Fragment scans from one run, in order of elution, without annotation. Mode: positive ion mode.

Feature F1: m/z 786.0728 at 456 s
mass/charge  height
125.000  3
184.073  100
264.267  3
588.572  5
602.518  2
605.603  10
606.580  7
623.611  10
631.573  2
726.509  3
760.580  3
761.648  4
767.643  11
768.629  19
782.574  3
783.632  8
786.084  4

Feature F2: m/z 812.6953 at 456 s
mass/charge  height
125.000  2
184.074  100
185.077  16
262.253  4
614.582  11
629.536  4
632.595  12
753.528  7
794.648  40
810.056  4

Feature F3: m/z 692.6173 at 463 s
mass/charge  height
59.065  3
83.086  4
100.113  31
184.072  1
319.304  1
320.199  2
328.937  2
339.291  1
342.966  1
376.242  1
577.520  31
674.602  1
674.635  5
675.510  1
692.616  100

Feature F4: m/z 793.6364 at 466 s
mass/charge  height
59.062  1
184.071  7
185.074  2
186.078  3
311.287  1
312.300  1
388.295  2
494.384  2
603.546  2
606.549  2
608.545  6
608.575  1
652.529  2
734.586  1
735.565  11
735.611  1
758.610  1
776.616  2
776.659  2
793.630  100

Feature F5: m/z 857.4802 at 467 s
mass/charge  height
116.967  4
134.978  1
184.071  5
195.035  59
620.596  2
678.652  2
758.616  2
762.523  2
781.681  2
782.657  4
799.668  14
800.646  3
857.476  100

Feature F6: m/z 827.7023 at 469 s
mass/charge  height
264.268  11
265.271  7
617.602  7
628.597  7
629.602  37
631.617  5
646.609  7
647.613  43
665.624  4
809.664  100

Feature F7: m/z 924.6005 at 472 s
mass/charge  height
116.968  1
195.036  19
339.289  14
392.291  9
462.294  2
589.553  8
730.569  50
739.659  2
864.608  2
866.663  9
924.597  100

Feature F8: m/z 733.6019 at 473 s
mass/charge  height
184.075  4
295.317  2
307.298  2
308.304  3
309.303  3
339.289  23
340.291  53
341.295  50
342.299  21
392.291  11
393.296  24
394.298  25
395.301  12
464.302  4
465.303  2
590.556  7
591.564  11
592.569  100
715.565  2

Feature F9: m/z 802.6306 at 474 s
mass/charge  height
184.074  8
264.268  2
266.284  2
284.295  3
356.352  3
604.597  9
605.604  5
622.610  66
640.621  100
767.655  16
784.654  13
785.664  11

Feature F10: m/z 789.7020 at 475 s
mass/charge  height
125.000  3
184.074  100
185.077  32
186.078  11
771.663  6
787.126  4

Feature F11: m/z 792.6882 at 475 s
mass/charge  height
252.268  8
264.269  100
282.280  10
444.333  3
600.609  9
612.606  67
614.622  19
630.615  32
790.132  6

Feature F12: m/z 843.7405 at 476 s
mass/charge  height
59.063  7
262.253  7
264.269  5
265.272  3
587.596  4
604.602  4
605.604  17
616.600  4
623.617  3
628.599  28
630.619  3
646.610  34
664.622  4
766.654  3
767.652  46
785.662  13
808.663  100
826.672  55

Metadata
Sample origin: Mus musculus
Study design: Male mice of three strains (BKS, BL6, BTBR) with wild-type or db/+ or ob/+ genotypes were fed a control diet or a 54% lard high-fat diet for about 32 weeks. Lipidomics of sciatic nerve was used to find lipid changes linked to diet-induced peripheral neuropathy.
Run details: treatment: high-fat diet (54% kcal lard); genotype: ob/+ heterozygote; material: sciatic nerve; time: 36 weeks of age; strain: BTBR; method: QTOF positive mode
Dataset: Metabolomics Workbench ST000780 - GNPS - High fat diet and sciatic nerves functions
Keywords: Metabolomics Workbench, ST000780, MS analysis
